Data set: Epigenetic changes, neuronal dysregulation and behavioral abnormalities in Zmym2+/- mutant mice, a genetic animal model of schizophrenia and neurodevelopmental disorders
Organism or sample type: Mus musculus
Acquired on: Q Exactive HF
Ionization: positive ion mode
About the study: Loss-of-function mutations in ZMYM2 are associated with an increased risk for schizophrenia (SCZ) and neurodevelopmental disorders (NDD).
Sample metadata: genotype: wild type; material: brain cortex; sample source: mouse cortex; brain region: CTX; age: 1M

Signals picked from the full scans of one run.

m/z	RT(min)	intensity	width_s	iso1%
196.155	4.11	4.4e5	9	-
173.079	4.11	8.3e5	3	-
125.071	4.12	1.7e6	3	-
158.081	4.12	2.5e6	3	8
139.050	4.15	3.5e5	2	-
173.079	4.15	6.5e5	2	-
100.076	4.17	2.2e6	1	-
158.081	4.17	2.1e6	3	-
250.093	4.17	1.5e6	9	-
121.040	4.17	2.8e5	2	-
124.059	4.18	3.4e6	6	-
331.223	4.18	2.8e5	8	-
141.999	4.19	2.5e5	5	-
100.076	4.19	2.4e6	2	-
121.040	4.19	3.7e5	1	-
191.049	4.19	3.1e5	14	-
207.124	4.19	2.6e5	16	-
139.050	4.19	9.8e5	3	-
123.058	4.19	4.0e5	6	18
267.180	4.20	1.0e6	11	-
121.040	4.20	4.4e5	1	-
198.185	4.21	2.1e6	22	-
86.060	4.21	5.0e5	16	-
204.087	4.21	3.0e5	5	-
125.071	4.21	2.0e6	4	-
100.076	4.22	2.5e6	6	-
284.207	4.22	4.2e5	11	15
126.092	4.22	3.9e5	2	-
166.098	4.22	1.6e6	7	-
123.092	4.22	5.1e5	7	-
195.088	4.22	4.5e5	7	-
141.999	4.22	3.4e5	7	-
144.066	4.22	2.5e5	5	-
118.065	4.23	2.5e5	3	-
139.050	4.23	1.1e6	4	6
155.082	4.24	2.7e5	26	-
115.051	4.24	2.4e5	4	-
223.988	4.26	4.9e5	36	-
148.061	4.26	2.4e5	8	-
195.123	4.26	3.2e5	1	-
166.098	4.26	1.5e6	4	-
114.092	4.26	3.0e5	7	-
133.061	4.27	3.2e5	9	-
148.061	4.27	3.2e5	1	-
114.067	4.27	3.1e5	39	-
144.066	4.27	2.9e5	3	-
158.027	4.28	3.6e5	13	-
204.087	4.28	3.6e5	3	11
287.233	4.29	2.9e5	6	-
118.065	4.29	2.8e5	3	-
158.045	4.29	2.5e6	1	-
198.038	4.29	1.7e6	1	-
139.050	4.29	5.6e5	3	-
177.059	4.29	4.0e5	1	-
206.102	4.29	3.7e5	6	-
212.149	4.30	6.0e5	1	-
115.051	4.30	2.7e5	4	-
116.035	4.31	6.0e5	1	-
100.076	4.31	2.3e6	2	-
166.098	4.32	1.4e6	8	-
151.097	4.32	5.9e5	8	-
88.039	4.32	3.3e6	1	-
212.149	4.32	1.2e6	1	-
361.273	4.33	8.4e5	4	24
206.102	4.33	5.5e5	4	-
145.170	4.33	2.9e5	32	-
89.060	4.34	3.9e5	3	-
177.112	4.34	3.0e5	3	-
125.071	4.34	1.3e6	1	-
135.048	4.34	1.0e6	1	-
70.029	4.34	5.3e5	2	-
136.062	4.34	2.9e5	2	-
159.048	4.35	2.5e6	2	3
190.071	4.35	1.3e6	1	-
125.071	4.36	1.3e6	9	-
74.024	4.36	4.6e5	2	-
196.126	4.36	2.8e6	4	-
240.181	4.36	3.2e5	9	-
199.189	4.36	3.1e5	92	-
158.042	4.37	4.8e5	2	-
195.118	4.37	3.1e5	7	-
212.149	4.37	1.8e6	3	-
148.061	4.37	1.1e6	3	-
100.076	4.38	2.4e6	4	-
196.127	4.38	2.6e6	1	14
74.024	4.38	6.5e5	2	-
172.061	4.39	8.7e5	2	-
337.273	4.39	2.6e5	8	-
212.053	4.39	1.4e6	2	-
86.060	4.39	3.9e5	3	-
177.112	4.39	3.6e5	7	-
176.050	4.40	6.0e5	5	12
351.103	4.40	6.0e5	8	-
136.062	4.40	4.2e5	3	-
176.047	4.40	2.7e5	2	-
198.043	4.40	2.5e5	8	-
148.061	4.41	1.6e6	2	-
133.086	4.41	7.4e5	9	9
312.004	4.41	7.2e5	19	-
132.077	4.41	6.7e5	27	-
89.060	4.41	5.0e5	6	-
176.069	4.41	2.3e5	3	-
172.061	4.41	1.7e6	1	-
86.060	4.41	4.0e5	3	-
98.024	4.41	3.5e5	5	-
100.076	4.42	2.3e6	2	-
176.051	4.42	1.3e6	5	-
74.024	4.42	8.2e5	4	-
176.098	4.42	3.4e5	7	-
135.042	4.42	2.6e5	10	-
148.061	4.43	1.7e6	1	-
176.052	4.43	1.4e6	4	-
176.048	4.43	5.4e5	2	-
286.103	4.43	4.7e5	8	21
405.023	4.43	4.6e5	15	-
136.062	4.43	4.5e5	2	-
158.050	4.43	2.9e5	8	-
176.064	4.43	2.7e5	2	-
158.041	4.43	4.5e5	6	-
176.100	4.43	2.8e5	2	-
158.048	4.44	4.3e5	7	-
195.127	4.44	2.4e5	6	-
575.069	4.45	2.4e5	7	-
100.076	4.45	2.8e6	3	-
158.041	4.45	5.3e5	3	-
291.988	4.45	2.7e5	9	-
214.011	4.46	2.4e6	9	-
254.033	4.46	1.7e6	8	-
373.085	4.46	1.1e6	12	20
158.027	4.46	9.1e5	4	-
177.053	4.46	7.5e5	10	12
339.289	4.46	7.1e5	4	27
154.061	4.46	5.7e5	8	-
98.024	4.46	3.7e5	6	-
236.022	4.46	3.0e5	8	-
148.061	4.46	2.1e6	4	-
153.066	4.46	1.5e6	3	9
276.014	4.46	1.2e6	9	-
70.029	4.46	1.1e6	8	-
158.049	4.46	5.9e5	7	16
86.060	4.46	4.4e5	20	-
144.066	4.46	3.1e5	12	-
102.055	4.46	2.9e5	10	-
104.071	4.47	6.1e5	14	-
400.020	4.47	4.4e5	10	-
173.064	4.47	2.5e5	10	-
153.066	4.48	1.4e6	1	-
137.046	4.48	1.0e6	1	-
123.092	4.48	6.2e5	17	-
158.041	4.48	6.0e5	3	-
153.041	4.48	3.4e5	9	-
100.076	4.48	2.7e6	1	-
134.048	4.49	4.0e5	3	-
134.043	4.49	3.2e5	3	-
158.042	4.49	3.0e5	3	-
172.061	4.49	3.3e6	9	-
135.048	4.49	2.2e6	2	2
148.061	4.49	2.0e6	2	-
131.053	4.49	8.2e5	9	-
285.083	4.49	3.2e5	8	-
331.259	4.49	2.9e5	6	18
84.044	4.50	8.0e5	8	-
166.098	4.51	1.2e6	4	-
100.076	4.51	2.7e6	3	-
198.185	4.51	2.0e6	4	-
125.071	4.52	1.3e6	1	-
126.092	4.52	4.5e5	31	-
199.041	4.52	1.9e6	1	-
196.170	4.52	1.1e6	2	-
118.087	4.52	4.6e5	11	-
166.098	4.53	1.1e6	1	-
147.077	4.53	4.6e5	23	-
132.102	4.53	3.6e5	38	-
199.041	4.53	1.8e6	1	-
270.191	4.53	4.2e5	8	18
114.067	4.53	4.0e5	13	-
173.129	4.53	2.4e5	6	-
166.098	4.54	1.1e6	2	-
196.170	4.54	1.1e6	2	-
253.165	4.55	1.0e6	8	13
214.012	4.55	1.0e6	5	-
180.033	4.55	8.1e5	4	-
118.065	4.56	5.3e5	18	-
158.027	4.56	8.9e5	7	-
228.027	4.56	4.9e5	11	-
148.061	4.57	1.4e6	2	-
195.123	4.57	1.3e6	4	-
141.001	4.57	4.2e5	17	-
104.071	4.58	5.1e5	8	-
213.056	4.58	4.3e5	11	-
130.050	4.60	3.5e6	2	-
88.039	4.60	1.6e6	3	-
180.033	4.60	1.2e6	5	6
118.065	4.60	5.6e5	2	-
141.001	4.60	4.1e5	2	-
147.077	4.60	3.9e5	4	7
195.123	4.62	9.0e5	2	-
223.988	4.62	4.6e5	22	6
100.076	4.63	2.4e6	3	-
125.071	4.63	1.6e6	5	-
